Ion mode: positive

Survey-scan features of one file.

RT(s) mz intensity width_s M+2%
455 703.849 9.2e3 3 -
455 128.061 8.4e3 3 -
455 717.683 6.8e3 2 -
455 209.153 5.1e3 3 -
455 772.614 5.1e3 46 -
455 346.272 5.0e3 3 -
455 816.583 4.9e3 3 -
455 358.165 4.7e3 3 -
455 91.053 4.3e3 3 -
455 754.533 6.0e4 3 -
455 305.562 5.8e4 3 -
455 288.239 5.5e4 3 -
455 732.554 4.9e4 44 -
455 221.154 4.8e4 3 -
455 235.169 2.9e4 3 -
455 733.381 2.2e4 2 -
455 669.418 1.7e4 4 9
455 782.851 1.7e4 3 -
455 850.551 1.7e4 4 15
455 603.534 1.4e4 36 -
455 724.519 1.4e4 25 -
455 744.571 1.3e4 41 -
455 687.389 1.3e4 3 44
455 364.163 1.1e4 3 -
455 627.534 1.0e4 38 -
455 577.520 8.9e3 31 -
455 223.170 7.7e3 3 -
455 802.533 7.7e3 2 -
455 723.498 7.6e3 3 -
455 203.179 7.1e3 3 -
455 740.551 6.8e3 2 -
455 115.053 6.8e3 3 -
455 365.160 6.5e3 4 -
455 131.084 6.5e3 3 -
455 813.684 6.4e3 9 24
455 633.520 6.0e3 3 -
455 177.163 5.5e3 3 -
455 575.503 5.4e3 20 -
455 171.117 5.2e3 3 -
455 135.116 5.2e3 3 -
455 675.432 5.0e3 3 -
455 191.179 4.8e3 3 -
455 167.106 4.7e3 3 -
455 121.100 4.7e3 3 -
455 175.147 4.4e3 3 -
455 793.547 4.3e3 3 -
456 270.279 3.8e4 3 -
456 746.594 1.9e4 42 -
456 359.166 1.5e4 4 -
456 730.539 1.2e4 18 -
456 411.181 8.1e3 5 -
456 245.227 8.1e3 3 -
456 721.581 7.9e3 12 -
456 249.185 5.8e3 3 -
456 720.556 5.1e3 10 -
456 745.594 4.9e3 43 -
456 792.584 4.7e3 3 -
456 417.198 4.5e3 4 -
456 480.346 4.5e4 3 -
456 794.583 8.6e3 6 -
457 502.327 8.1e3 4 -
457 282.281 3.1e4 3 -
457 425.287 1.1e4 3 -
457 282.277 2.9e4 5 -
458 407.314 4.5e3 2 -
458 149.081 4.5e3 4 -
459 343.286 2.0e4 25 -
459 174.126 4.4e3 3 -
459 369.209 1.5e4 2 -
459 341.304 1.4e4 15 -
459 665.466 7.5e3 38 -
459 437.195 5.8e3 25 -
460 387.182 2.1e4 3 32
460 506.360 1.2e4 4 -
460 375.226 1.9e4 3 -
461 583.323 1.5e4 12 -
461 565.312 9.4e3 13 -
461 259.242 4.4e3 3 -
461 793.548 9.2e3 3 -
461 546.486 7.4e3 4 -
461 360.222 7.3e3 3 -
461 749.525 4.5e3 35 -
461 768.570 5.1e4 3 -
461 782.851 5.0e4 3 -
461 850.553 4.1e4 3 13
461 281.247 3.6e4 3 -
461 319.194 3.0e4 3 -
461 325.211 2.4e4 3 -
461 725.830 2.3e4 2 -
461 798.539 2.1e4 3 -
461 854.563 2.1e4 3 -
461 741.538 1.8e4 3 -
461 740.553 1.8e4 3 -
461 802.536 1.7e4 3 -
461 666.481 1.5e4 3 -
461 790.558 1.5e4 5 -
461 794.584 1.4e4 3 -
461 413.266 1.4e4 25 -
461 344.242 9.0e3 3 16
461 639.390 8.6e3 3 -
461 876.573 8.3e3 3 42
461 816.584 8.1e3 3 -
461 175.146 7.7e3 3 -
461 848.539 7.7e3 3 -
461 835.663 7.4e3 3 -
461 189.163 7.0e3 3 -
461 161.131 7.0e3 3 -
461 341.161 6.7e3 4 -
461 193.158 6.5e3 3 -
461 149.131 6.0e3 2 -
461 750.539 6.0e3 21 -
461 207.172 5.4e3 3 -
461 783.074 5.2e3 2 -
461 179.142 5.1e3 3 -
461 303.217 4.9e3 3 -
461 133.100 4.8e3 2 -
461 575.504 4.3e3 19 -
462 752.521 4.0e4 3 -
462 766.566 2.6e4 3 -
462 742.538 2.0e4 3 -
462 361.233 1.6e4 46 -
462 794.591 1.4e4 2 -
462 723.494 1.3e4 3 -
462 707.372 1.1e4 3 -
462 856.578 9.3e3 3 -
462 393.199 8.0e3 3 -
462 792.581 7.2e3 4 -
462 822.529 6.6e3 3 -
462 729.584 5.8e3 3 -
462 147.116 5.7e3 3 -
462 803.522 5.2e3 3 -
462 836.611 5.2e3 4 -
462 163.148 5.2e3 3 -
462 713.444 4.9e3 29 -
462 641.377 4.6e3 2 -
462 362.245 4.4e3 3 -
462 872.538 4.3e3 3 -
462 335.166 1.4e4 4 -
462 743.555 1.2e4 3 -
462 301.075 8.7e3 20 -
462 824.551 6.0e3 4 -
462 623.317 2.9e4 13 -
462 537.340 2.6e4 24 -
462 494.317 7.7e3 35 -
463 339.289 3.5e4 3 -
463 357.299 1.8e4 3 -
463 645.298 5.6e3 17 -
463 626.395 5.1e3 30 -
463 247.241 4.8e3 2 -
463 407.315 1.0e4 3 -
464 185.114 7.5e3 83 -
464 415.236 7.5e3 3 -
464 415.231 6.3e3 3 -
464 353.265 5.8e3 3 -
465 672.522 4.3e3 3 -
467 510.355 2.5e4 3 -
467 628.502 6.4e3 3 -
468 210.127 1.1e4 3 -
468 709.495 4.5e3 26 -
468 472.361 4.7e3 8 -
468 552.401 4.2e4 3 -
468 574.384 2.3e4 3 -
468 584.471 7.4e3 3 -
468 104.106 5.6e3 7 -
469 331.263 2.6e4 2 -
469 375.225 1.5e4 3 -
469 165.990 1.2e4 45 -
469 387.182 6.7e3 3 -
469 229.142 6.4e3 4 -
469 427.304 6.1e3 62 -
469 538.487 4.6e3 3 -
469 265.253 2.0e4 3 -
469 540.447 7.9e3 3 -
469 247.241 7.4e3 3 -
469 441.253 6.0e3 3 -
470 339.290 4.7e4 3 -
470 357.299 2.7e4 3 -
470 512.502 2.4e4 4 7
470 379.282 1.9e4 3 -
470 536.370 4.6e4 3 -
470 558.353 1.9e4 3 -
470 666.483 6.6e3 2 -
470 199.187 8.0e3 81 -
471 484.471 1.5e4 3 -
471 501.378 5.5e3 3 -
471 496.419 5.3e3 3 -
471 363.182 3.8e4 3 36
471 578.418 2.1e4 3 -
471 351.225 1.2e4 3 -
471 600.401 1.1e4 3 -
471 345.212 6.6e3 3 -
471 766.558 9.4e3 4 -
471 289.250 9.0e3 3 -
471 345.208 6.9e3 3 -
471 457.348 6.6e3 3 -
471 723.500 5.4e3 10 -
472 91.504 1.8e4 23 -
472 769.575 5.6e3 3 -
472 90.507 4.7e4 24 -
472 559.132 2.2e4 3 -
472 194.153 1.6e4 114 -
472 371.101 1.4e4 2 17
472 355.067 1.0e4 2 -
473 539.349 1.1e4 3 -
473 560.128 9.5e3 3 -
473 766.546 8.1e3 2 -
473 561.132 7.0e3 3 -
473 167.986 5.3e3 29 -
473 99.513 1.4e4 25 -
473 100.510 6.0e3 25 -
473 893.556 4.9e3 10 -
473 666.476 7.2e3 6 -
473 812.601 7.1e3 8 -
474 69.994 4.8e3 23 -
474 98.960 1.9e4 24 -
474 140.995 1.5e4 27 -
474 868.544 7.2e3 34 -
475 141.983 4.1e4 26 -
475 799.542 5.8e3 28 -
475 893.562 4.4e3 3 -
476 867.541 1.8e4 32 -
476 236.070 5.7e3 3 -
476 565.363 8.2e3 3 -
476 825.480 4.6e3 30 -
476 145.954 4.4e3 24 -
476 143.959 9.9e3 25 -
476 472.360 5.8e3 8 -
477 186.981 6.8e3 25 -
477 428.335 6.8e3 21 -
477 328.318 5.5e3 3 -
477 184.985 1.8e4 24 -
477 100.956 7.0e3 25 -
478 217.104 7.5e3 5 -
478 893.555 4.4e3 9 -
478 236.070 5.7e3 3 -
478 472.366 5.6e3 2 -
478 713.499 4.8e3 5 -
478 604.434 4.5e3 9 -
479 494.587 9.4e3 3 -
479 111.020 5.2e3 31 -
479 713.490 4.8e3 3 -
479 882.491 4.3e3 34 -
479 538.329 2.1e4 3 -
479 329.270 6.7e3 15 -
479 473.299 5.2e3 4 -
479 322.345 4.8e3 3 -
479 667.560 5.8e3 4 -
479 536.406 5.8e3 5 -
480 142.988 6.4e3 26 -
480 359.241 5.5e3 25 -
480 125.987 3.0e4 1 -
480 393.213 8.0e3 2 -
480 280.096 7.8e3 7 -
480 310.311 6.9e3 2 -
480 366.376 6.8e3 1 -
480 382.319 5.1e3 2 -
481 184.072 2.6e4 46 -
481 377.242 2.6e4 3 5
481 496.371 1.1e4 6 -
481 718.572 8.4e3 47 -
481 518.355 6.2e3 5 -
481 542.357 5.8e4 3 4
481 389.198 3.1e4 3 39
481 564.339 8.6e3 4 -
481 498.489 5.1e3 4 -
481 387.197 4.8e3 3 -
481 760.867 1.5e4 22 -
481 733.555 1.3e4 25 -
482 734.566 1.7e4 26 -
482 665.465 7.9e3 52 -
482 577.413 1.4e4 83 -
482 488.358 3.1e4 75 -
482 279.092 2.1e4 104 -
482 713.501 4.3e3 3 -
483 538.424 3.1e4 3 -
483 560.405 1.7e4 5 -
483 472.358 4.8e3 7 -
483 445.334 4.3e3 42 -
483 166.104 5.1e3 21 -
484 540.534 1.9e4 3 -
484 400.304 4.3e3 55 -
485 564.438 2.0e4 3 7
485 236.073 6.0e3 7 -
485 586.421 1.3e4 3 -
486 395.219 2.8e4 3 37
486 740.531 8.6e3 8 -
486 895.548 6.8e3 2 -
486 396.220 5.7e3 3 -
486 896.536 5.3e3 3 -
486 750.538 5.6e3 15 -
486 748.525 1.0e4 36 -
487 185.117 5.7e3 3 -
488 546.392 1.9e4 4 6
488 730.527 8.6e3 12 -
488 236.070 6.0e3 12 -
488 702.559 3.3e4 16 -
488 770.500 9.1e3 28 54
488 339.287 4.6e3 3 -
489 581.366 3.2e4 11 6
489 625.391 2.2e4 11 6
489 380.208 1.9e4 4 38
489 339.182 1.3e4 4 32
489 666.479 1.2e4 8 25
489 802.536 1.1e4 3 -
489 820.522 1.1e4 15 65
489 568.372 9.1e3 4 -
489 743.550 8.5e3 3 -
489 301.075 7.9e3 13 -
489 793.552 7.3e3 3 -
489 846.534 7.0e3 11 99
489 876.568 6.9e3 4 43
489 824.550 5.0e3 12 -
489 768.570 5.1e4 3 -
489 493.312 4.4e4 63 -
489 752.521 4.2e4 3 -
489 537.340 3.8e4 28 5
489 449.288 3.8e4 75 4
489 850.551 3.3e4 3 16
489 766.562 2.8e4 3 -
489 265.253 2.8e4 3 -
489 405.261 2.6e4 87 -
489 804.839 2.2e4 2 -
489 740.546 2.2e4 3 -
489 725.830 2.0e4 2 -
489 856.576 1.8e4 3 26
489 872.537 1.5e4 4 18
489 783.074 1.3e4 2 -
489 792.567 8.8e3 3 -
489 808.872 8.5e3 3 -
489 745.480 8.3e3 3 -
489 816.585 6.8e3 3 -
489 713.442 5.6e3 8 -
489 855.565 5.6e3 3 -
489 791.556 4.8e3 4 -
489 898.548 6.8e3 3 -
489 889.526 6.4e3 30 -
489 283.261 4.8e3 4 -
490 681.576 1.1e4 4 -
491 651.565 7.0e3 4 -
491 196.312 4.7e3 48 -
492 612.437 4.9e3 3 -
492 197.172 2.2e4 90 -
492 590.453 7.8e3 4 -
492 719.627 5.0e3 4 -
493 512.503 8.7e3 4 -
493 310.309 2.7e4 8 -
493 718.563 5.7e3 3 -
494 284.295 3.2e4 3 -
494 473.299 2.3e4 3 4
494 451.317 1.6e4 3 -
494 383.203 1.1e4 23 -
495 494.565 9.5e3 4 -
496 472.364 5.3e3 26 -
497 247.167 4.3e3 18 -
497 236.070 5.8e3 3 -
497 354.284 6.7e3 42 -
498 336.324 5.0e3 3 -
498 568.429 4.5e3 3 -
498 217.104 7.2e3 30 -
499 428.335 5.7e3 26 -
499 610.576 4.8e3 3 -
499 166.106 6.0e3 11 -
500 354.282 6.3e3 3 -
500 406.265 6.4e3 6 -
500 744.576 5.3e3 3 -
502 229.142 8.7e3 3 -
502 236.070 6.0e3 5 -
502 357.137 7.6e3 78 -
502 341.304 7.4e3 3 -
502 312.089 5.0e3 3 25
503 633.149 5.0e3 3 -
504 136.021 5.5e3 170 -
505 406.262 5.1e3 3 -
506 220.026 4.8e3 3 -
506 299.141 5.0e3 3 -
506 354.283 5.9e3 18 -
507 776.584 5.7e3 3 -
507 522.595 1.3e4 4 7
507 406.268 4.9e3 4 -
508 663.452 2.2e4 14 -
508 737.515 5.4e3 4 -
508 685.434 8.9e3 14 -
508 709.508 7.2e3 15 -
509 236.073 5.9e3 5 -
509 567.376 5.5e3 2 12
509 220.023 5.0e3 28 -
509 688.534 1.9e4 4 -
509 693.487 9.5e3 4 9
510 644.508 2.2e4 4 8
510 209.202 2.2e4 2 -
510 280.099 7.1e3 4 -
510 316.934 6.7e3 2 -
510 167.992 5.3e3 2 -
511 649.463 1.7e4 4 8
511 359.240 6.8e3 41 -
511 406.263 5.2e3 18 -
511 605.438 3.0e4 4 -
511 600.482 2.5e4 4 -
511 261.130 7.4e3 80 -
511 561.412 3.6e4 4 6
